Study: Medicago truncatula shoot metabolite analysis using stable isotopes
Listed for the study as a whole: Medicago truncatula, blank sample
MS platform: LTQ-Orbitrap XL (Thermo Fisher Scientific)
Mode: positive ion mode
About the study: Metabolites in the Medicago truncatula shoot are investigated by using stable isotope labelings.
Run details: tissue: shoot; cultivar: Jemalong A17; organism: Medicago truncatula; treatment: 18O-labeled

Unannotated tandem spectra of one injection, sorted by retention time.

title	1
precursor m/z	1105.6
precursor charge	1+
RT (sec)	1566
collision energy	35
mass/charge  relative abundance
1003.0  100
1073.4  56
827.7  35
960.4  31
765.4  30
1078.9  30
943.7  29
863.4  24
1061.1  24
955.3  24
1087.5  21
660.1  20
749.7  19
579.2  15
442.9  15
1050.8  14
1090.6  14
1074.6  14
577.6  13
675.3  12
805.3  11
873.6  11
949.0  10
722.6  10
915.7  10
1077.4  10
718.6  9
997.7  9
927.6  8
901.5  8
883.7  8
367.3  8
575.5  7
1059.9  7
999.4  6
654.4  6

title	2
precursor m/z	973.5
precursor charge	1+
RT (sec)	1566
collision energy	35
mass/charge  relative abundance
930.1  100
545.0  98
802.7  84
747.0  73
812.2  67
953.5  63
956.3  58
951.7  54
929.0  52
751.4  52
647.8  42
955.6  38
540.2  37
846.1  37
800.4  34
637.7  32
956.9  32
346.5  30
935.2  30
726.8  30
597.6  29
938.2  29
912.3  28
726.1  26
775.6  26
828.4  26
455.4  24
784.3  23
763.3  20
834.5  19
681.3  19
765.5  19
785.5  19
798.5  18
946.6  17
493.1  17

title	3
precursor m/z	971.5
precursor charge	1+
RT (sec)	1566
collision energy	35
mass/charge  relative abundance
809.4  100
743.3  79
946.9  73
739.3  68
953.6  66
522.2  61
897.0  59
396.3  45
926.4  45
953.0  42
927.9  42
514.4  41
689.4  38
822.6  37
650.3  37
939.4  34
951.4  33
839.6  33
877.5  31
730.2  31
723.4  31
318.9  30
417.3  24
629.3  20
760.4  20
789.8  19
519.5  19
531.4  19
503.2  18
418.7  18
904.4  17
674.5  16
557.1  16
923.0  16
449.2  13
794.6  11

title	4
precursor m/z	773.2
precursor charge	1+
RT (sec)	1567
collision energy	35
mass/charge  relative abundance
273.1  100
449.2  29
325.1  26
271.1  11
729.4  4
307.2  3
727.4  2
289.1  2
243.1  2
274.2  1
245.1  1
261.1  1
232.2  1
323.0  1
447.2  1
625.2  1

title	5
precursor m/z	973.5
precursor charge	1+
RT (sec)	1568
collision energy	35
mass/charge  relative abundance
679.2  100
678.3  88
483.3  78
533.2  46
659.5  40
513.4  39
841.1  34
482.4  32
629.1  30
463.3  28
677.3  28
532.2  27
811.0  23
840.1  20
826.5  19
531.1  19
481.2  18
512.5  15
810.0  13
440.9  13
839.0  13
628.1  12
658.4  11
511.3  11
676.6  11
443.3  8
694.2  8
791.3  7
462.4  7
695.2  7
827.4  7
433.3  7
657.5  6
614.5  6
825.2  6
952.6  6

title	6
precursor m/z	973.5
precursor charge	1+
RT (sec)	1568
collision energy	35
mass/charge  relative abundance
942.5  100
930.6  92
961.7  66
827.6  61
956.6  60
789.4  48
946.6  47
590.4  47
913.4  36
508.3  34
802.3  33
869.4  29
511.4  29
770.9  28
955.6  27
730.3  26
924.3  24
564.3  22
911.7  22
652.6  21
661.2  21
919.4  21
642.9  20
957.3  20
612.3  20
323.6  20
929.6  19
813.1  19
840.5  19
703.3  18
757.4  18
592.7  18
928.6  18
798.4  17
732.6  17
927.3  17

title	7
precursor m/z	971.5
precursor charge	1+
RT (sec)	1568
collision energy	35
mass/charge  relative abundance
907.4  100
848.4  91
809.4  79
837.3  55
939.6  54
795.4  47
891.5  37
850.5  30
567.5  25
682.2  22
953.6  20
719.4  20
777.8  7

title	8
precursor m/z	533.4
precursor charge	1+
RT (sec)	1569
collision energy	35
mass/charge  relative abundance
513.3  100
483.2  88
463.3  36
512.7  21
445.3  20
465.3  14
433.4  11
493.4  7
443.3  5
501.2  5
413.2  5
492.7  4
515.4  3
412.2  3
425.6  3
473.3  3
395.3  3
462.4  3
415.4  2
199.2  2
173.3  2
375.4  2
394.7  2
500.4  1
393.4  1
442.5  1
424.9  1
514.8  1
495.2  1
411.3  1
187.1  1
357.4  1
201.2  1
489.5  1

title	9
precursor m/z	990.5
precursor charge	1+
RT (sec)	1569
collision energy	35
mass/charge  relative abundance
711.5  100
712.5  83
710.9  7
709.5  4
827.7  3
883.6  2
645.5  1
713.3  1
970.3  1

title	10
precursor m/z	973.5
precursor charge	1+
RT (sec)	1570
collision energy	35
mass/charge  relative abundance
679.0  100
483.3  50
678.1  42
533.1  40
840.9  35
482.6  30
659.4  28
513.3  27
629.0  25
677.2  25
463.2  19
532.1  18
811.1  16
481.3  15
658.5  14
826.9  13
512.4  13
840.0  13
441.0  12
608.8  10
531.2  9
839.0  8
443.4  7
694.7  7
645.0  7
664.9  7
593.0  7
628.0  7
825.9  6
790.1  6
809.9  6
309.0  6
484.1  6
791.1  5
511.2  5
639.5  5

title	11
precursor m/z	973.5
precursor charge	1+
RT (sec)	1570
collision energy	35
mass/charge  relative abundance
957.7  100
928.6  89
590.2  89
957.0  86
588.3  76
947.2  71
477.4  59
956.0  53
875.5  50
513.4  47
811.2  47
750.7  45
633.2  45
911.3  42
439.3  41
797.3  40
885.3  39
578.2  37
666.3  36
505.2  32
703.3  32
552.3  30
929.4  29
942.4  27
641.2  26
706.0  26
446.4  25
314.2  23
867.2  23
926.0  22
726.4  21
732.6  20
866.3  20
342.4  19
649.3  18
647.1  18

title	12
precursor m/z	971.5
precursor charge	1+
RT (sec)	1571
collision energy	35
mass/charge  relative abundance
661.3  100
585.0  71
951.3  63
715.3  57
787.3  54
814.5  53
809.4  51
523.2  50
953.6  48
695.5  31
711.4  27
833.5  25
337.1  23
273.6  22
416.3  22
848.0  17
724.5  13
449.5  11

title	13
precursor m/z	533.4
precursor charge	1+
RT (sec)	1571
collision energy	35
mass/charge  relative abundance
513.2  100
483.3  71
463.2  34
445.3  21
433.2  11
501.4  11
482.6  10
493.2  9
465.5  9
443.2  6
515.3  6
395.3  5
500.4  4
413.5  3
412.4  3
489.5  3
425.4  3
473.6  3
514.1  2
460.2  1
199.3  1
375.4  1
423.2  1
464.8  1
285.3  1
173.1  1
415.7  1
516.3  1
480.4  1

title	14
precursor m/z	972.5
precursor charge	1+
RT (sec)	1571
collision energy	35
mass/charge  relative abundance
594.4  100
896.6  94
532.1  84
686.4  67
913.7  67
940.2  64
954.7  62
921.7  56
800.7  54
908.3  46
557.3  46
895.8  39
924.6  39
936.9  38
617.5  38
810.0  33
399.3  33
923.3  32
705.4  32
660.6  30
843.4  29
926.4  26
952.7  25
739.5  24
599.2  23
746.4  20
709.9  11
879.5  11

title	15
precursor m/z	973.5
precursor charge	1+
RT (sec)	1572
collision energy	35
mass/charge  relative abundance
679.2  100
483.2  70
678.2  54
533.1  46
513.3  40
841.1  30
629.1  28
659.4  26
677.3  22
463.5  19
840.2  17
628.3  16
462.8  16
482.4  16
811.1  16
827.1  15
441.0  14
530.9  13
481.3  12
532.0  11
512.3  10
694.5  10
658.5  9
826.3  9
413.4  9
443.3  9
839.3  9
657.2  8
953.0  7
810.1  7
614.5  7
664.9  7
609.5  6
511.1  6
639.3  6
589.3  6

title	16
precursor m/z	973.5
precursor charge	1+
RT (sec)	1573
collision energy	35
mass/charge  relative abundance
957.5  100
923.5  66
946.5  62
929.2  51
505.3  49
956.5  43
928.4  39
794.1  33
687.8  31
955.8  31
624.4  23
770.5  23
752.9  23
738.5  22
842.3  22
891.7  21
732.3  21
633.2  21
940.4  18
725.6  18
812.5  17
564.4  16
942.3  14
612.4  14
817.4  14
680.2  14
557.7  14
521.1  13
941.7  13
727.8  13
523.3  12
952.7  12
507.0  12
794.9  11
668.4  11
830.3  11

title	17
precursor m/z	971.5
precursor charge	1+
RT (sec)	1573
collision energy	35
mass/charge  relative abundance
952.8  100
921.0  86
926.8  79
905.5  74
523.3  69
592.5  64
538.0  61
619.1  61
551.2  60
319.2  56
760.3  55
939.5  54
795.4  53
785.3  52
834.3  46
639.0  45
662.6  43
509.5  41
511.2  41
625.6  40
935.4  38
867.7  38
273.2  33
539.2  30
883.8  25
835.4  25
723.3  24
880.0  24
951.5  24
711.6  19
841.5  18
927.6  18
371.5  14
347.3  14
839.6  13
731.1  13

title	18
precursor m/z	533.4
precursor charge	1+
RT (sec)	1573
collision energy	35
mass/charge  relative abundance
513.4  100
501.3  86
483.2  74
463.3  26
500.4  20
445.5  19
512.7  16
465.4  12
515.3  10
493.2  10
433.4  8
443.3  8
482.6  7
489.5  6
505.3  4
411.6  3
516.0  3
415.4  3
425.5  3
462.6  3
413.5  2
485.3  2
464.7  2
488.2  2
497.3  2
435.2  2
395.2  2
173.3  2
412.8  2
351.5  2
388.1  2
285.2  2
472.8  2
375.3  2
473.5  2
219.2  2

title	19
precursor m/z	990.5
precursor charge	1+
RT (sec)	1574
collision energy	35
mass/charge  relative abundance
711.4  100
712.5  72
709.7  3
835.6  2
926.5  2
970.4  1
825.6  1
691.4  1
852.3  1

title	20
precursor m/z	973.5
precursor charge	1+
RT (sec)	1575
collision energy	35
mass/charge  relative abundance
679.1  100
483.2  69
533.1  47
678.3  40
513.3  36
659.3  31
629.1  31
463.1  29
841.1  29
840.3  24
811.1  17
677.3  16
532.3  16
482.4  15
827.0  14
531.2  12
441.0  10
810.3  10
838.8  9
628.2  9
481.3  9
664.6  9
953.0  9
512.4  8
443.4  7
433.3  7
694.7  7
614.8  7
608.9  6
626.9  6
826.2  6
658.2  5
511.0  5
676.5  5
675.3  5
393.5  5

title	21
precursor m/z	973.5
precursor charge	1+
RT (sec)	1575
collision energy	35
mass/charge  relative abundance
956.6  100
957.9  84
904.5  84
936.0  83
725.8  78
957.3  77
613.2  69
604.2  68
752.8  65
955.1  64
589.7  57
895.8  52
437.6  49
924.5  48
912.3  48
938.2  46
886.1  45
590.9  45
812.3  45
770.0  44
610.3  40
827.5  39
788.3  35
892.1  34
505.2  32
680.3  30
843.9  29
830.1  29
499.6  28
917.9  26
633.4  26
929.7  25
512.5  25
854.2  24
794.5  24
477.3  23

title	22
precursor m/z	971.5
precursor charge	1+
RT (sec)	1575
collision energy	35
mass/charge  relative abundance
809.2  100
927.4  69
921.5  67
723.5  56
671.3  54
856.5  51
417.3  46
599.5  43
609.5  38
827.4  38
839.7  37
919.4  36
784.3  33
365.4  32
307.1  32
887.2  30
693.1  29
347.2  28
926.6  28
456.3  27
521.2  25
523.4  23
541.4  22
561.3  20
757.4  19
687.8  19
735.4  18
939.6  17
869.4  17
296.4  16
453.3  16
910.4  15
504.2  14
894.9  13
600.2  13
817.0  13

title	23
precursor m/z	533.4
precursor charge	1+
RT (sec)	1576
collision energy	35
mass/charge  relative abundance
501.2  100
513.3  16
500.5  12
483.4  8
515.2  5
463.2  4
482.7  3
489.5  2
505.2  2
443.5  2
493.3  2
445.6  2
524.0  1
465.3  1
433.4  1
444.8  1
473.3  1

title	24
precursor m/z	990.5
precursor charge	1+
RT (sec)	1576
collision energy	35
mass/charge  relative abundance
711.5  100
712.5  64
709.4  5
958.3  3
972.2  2
696.3  2
926.4  2
828.1  2
810.6  2
733.7  2
673.6  1
827.3  1
636.4  1
971.5  1
601.7  1
701.2  1
455.4  1
613.4  1
546.2  1
951.2  1
973.1  1
928.2  1
938.3  1
808.8  1
974.6  1
645.4  1
945.2  1

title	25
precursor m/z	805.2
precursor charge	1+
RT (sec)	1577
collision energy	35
mass/charge  relative abundance
273.1  100
449.1  22
357.2  22
271.2  21
274.1  14
355.1  10
356.5  6
264.2  6
450.1  5
447.2  4
358.2  3
339.0  3
275.2  2
262.1  2
303.2  1
265.2  1
451.2  1

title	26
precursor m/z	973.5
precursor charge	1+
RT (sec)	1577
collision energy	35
mass/charge  relative abundance
941.2  100
907.5  93
955.7  76
797.6  49
826.7  40
811.3  39
933.0  37
762.3  37
792.6  35
703.7  33
956.5  28
953.4  28
796.6  25
880.6  24
957.5  24
927.7  22
725.0  22
588.4  21
676.8  21
394.4  21
780.0  19
477.4  15
942.8  15
349.2  15
509.2  14
828.6  14
952.6  12
954.4  11
665.4  11
497.7  11
803.3  11
810.2  10
875.6  10
525.0  9
433.2  9
923.2  8

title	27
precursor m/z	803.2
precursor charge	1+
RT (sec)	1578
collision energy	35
mass/charge  relative abundance
273.2  100
271.1  67
355.2  32
449.3  21
447.2  18
357.1  17
262.2  5
448.7  4
759.4  3
337.0  3
264.2  3
272.1  3
758.0  2
784.9  2
354.6  2
301.1  2
274.3  2
339.2  2
451.4  1
291.2  1
293.1  1
625.1  1
275.3  1
771.5  1
261.5  1
353.4  1
277.2  1
784.0  1
464.3  1

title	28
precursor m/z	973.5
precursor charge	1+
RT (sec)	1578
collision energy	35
mass/charge  relative abundance
942.3  100
956.2  67
930.9  54
929.3  50
753.2  39
809.4  29
443.3  28
650.1  26
522.2  25
706.4  25
698.4  25
619.5  25
599.4  23
621.3  23
827.7  22
799.9  22
368.5  22
813.5  22
781.6  22
559.7  21
750.3  20
867.3  20
727.5  20
843.5  20
740.4  19
363.0  19
521.4  19
958.6  19
600.3  18
812.3  18
687.2  17
957.1  17
499.6  16
891.9  16
652.2  15
674.9  14

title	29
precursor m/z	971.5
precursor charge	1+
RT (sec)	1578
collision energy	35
mass/charge  relative abundance
927.5  100
795.4  95
953.4  46
809.5  44
801.5  43
907.5  36
561.6  34
415.5  31
778.4  30
851.0  30
787.2  30
914.2  28
623.1  25
736.6  24
954.5  23
517.4  22
283.1  20
931.1  20
700.3  19
810.7  16
839.7  16
345.3  15
439.0  15
427.3  15
758.5  15
848.7  14
764.2  14
843.2  12
372.3  12
588.9  11
565.2  10
823.9  10
609.5  10
796.5  9
774.5  8
939.2  7

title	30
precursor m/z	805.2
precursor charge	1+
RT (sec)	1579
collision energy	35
mass/charge  relative abundance
273.1  100
357.2  25
449.1  23
271.1  22
274.2  12
355.1  9
264.2  6
447.2  4
450.1  4
358.2  3
275.2  3
339.1  3
356.3  2
262.2  2
303.2  2
451.3  2
785.3  2

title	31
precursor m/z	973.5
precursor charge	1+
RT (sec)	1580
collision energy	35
mass/charge  relative abundance
929.4  100
955.4  58
841.5  26
501.3  22
724.9  22
603.1  18
705.3  17
826.1  16
516.1  15
578.5  14
370.2  14
781.2  14
941.3  14
693.0  13
762.3  13
564.0  13
770.9  12
665.6  11
599.2  11
897.3  11
907.1  10
511.4  10
703.4  9
919.2  9
700.5  9
933.2  8
953.0  8
586.3  7
632.2  6
607.6  6
691.5  6
742.1  6
331.2  5
797.1  5
415.3  5
489.5  4

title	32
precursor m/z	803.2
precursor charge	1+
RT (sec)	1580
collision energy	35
mass/charge  relative abundance
273.1  100
271.1  63
355.2  29
449.3  25
357.3  19
447.1  18
262.2  9
264.3  3
448.6  3
337.0  3
784.3  2
274.1  2
771.5  2
301.0  2
275.1  2
356.4  1
339.4  1
277.3  1
625.0  1
782.5  1
759.6  1

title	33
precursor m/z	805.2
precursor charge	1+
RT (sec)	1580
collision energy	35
mass/charge  relative abundance
273.2  100
274.3  57
357.2  27
450.2  24
449.2  20
358.1  13
272.3  5
264.2  5
271.1  4
265.0  3
339.0  3
356.1  2
275.2  2
448.5  2
761.9  2
452.2  1
451.2  1
757.5  1
293.2  1
340.1  1
355.2  1
630.3  1
276.2  1
322.1  1

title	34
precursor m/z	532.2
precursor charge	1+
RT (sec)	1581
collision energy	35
mass/charge  relative abundance
500.2  100
355.2  2
504.2  1
487.4  1
488.4  1

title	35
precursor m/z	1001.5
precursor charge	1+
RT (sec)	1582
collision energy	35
mass/charge  relative abundance
837.4  100
981.0  90
838.3  89
819.5  81
531.0  71
818.9  60
463.4  56
979.2  55
817.0  50
513.4  48
839.2  48
532.3  47
483.4  44
960.7  42
818.0  40
469.0  40
533.4  40
821.2  38
982.0  36
803.5  34
802.4  34
983.5  32
801.4  30
982.8  27
511.2  26
820.2  26
956.4  26
957.3  26
462.7  25
788.0  24
789.1  24
799.2  24
984.5  24
959.2  24
443.1  23
721.6  23

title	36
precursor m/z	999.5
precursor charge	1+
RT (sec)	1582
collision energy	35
mass/charge  relative abundance
955.5  100
720.8  91
719.5  84
718.5  67
933.9  64
953.5  59
979.4  50
721.6  50
981.3  48
823.3  39
876.1  37
445.5  35
967.5  31
853.6  30
331.2  26
787.8  26
908.1  23
557.4  20
645.3  18
834.6  17
388.3  17
867.0  14
649.4  14
299.5  14
543.7  13
507.5  13
495.0  13
833.2  13
381.1  12
878.7  12
573.4  12
717.6  12
911.4  11
801.6  11
339.3  11
954.1  10

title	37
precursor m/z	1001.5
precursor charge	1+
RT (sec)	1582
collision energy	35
mass/charge  relative abundance
983.9  100
933.7  67
958.2  60
851.4  56
938.7  49
914.9  45
939.3  35
855.4  32
985.5  30
982.2  29
932.4  28
921.6  25
864.5  24
959.4  23
692.4  22
856.3  21
970.4  20
915.5  19
941.1  16
497.0  16
871.7  15
723.3  14
752.2  14
902.1  14
754.5  13
892.4  13
839.7  12
672.5  11
618.0  11
393.4  10
508.4  10
685.0  10
890.5  9
445.4  9
954.0  9
486.2  8

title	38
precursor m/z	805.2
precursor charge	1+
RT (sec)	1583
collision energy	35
mass/charge  relative abundance
273.1  100
357.2  26
449.2  24
271.2  7
264.2  6
274.1  3
303.2  3
275.1  3
339.1  3
786.3  2
451.3  2
787.3  1
355.1  1
277.3  1
772.9  1
295.2  1
761.3  1
293.2  1

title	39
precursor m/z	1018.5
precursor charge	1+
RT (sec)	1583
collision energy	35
mass/charge  relative abundance
711.4  100
712.5  62
713.6  22
955.5  15
957.6  10
956.6  9
974.4  4
958.6  4
999.5  3
709.4  3
954.4  3
1000.4  3
1001.6  2
855.7  2
329.2  2
740.7  2
857.6  2
645.6  1
670.9  1
874.8  1
939.0  1
529.5  1
856.4  1
665.6  1
986.4  1

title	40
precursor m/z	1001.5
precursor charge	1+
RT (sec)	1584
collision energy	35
mass/charge  relative abundance
838.5  100
839.2  97
981.1  97
818.7  96
463.1  70
803.3  57
801.3  56
820.2  47
837.3  46
513.3  46
533.2  44
821.1  43
469.2  43
982.4  42
819.5  41
771.2  39
531.4  37
799.2  37
802.3  34
979.0  31
483.1  31
960.5  30
445.3  29
769.1  29
532.4  27
965.3  26
507.2  25
789.1  24
963.0  23
780.7  23
512.5  22
733.2  22
983.1  22
468.6  22
782.4  21
961.5  21
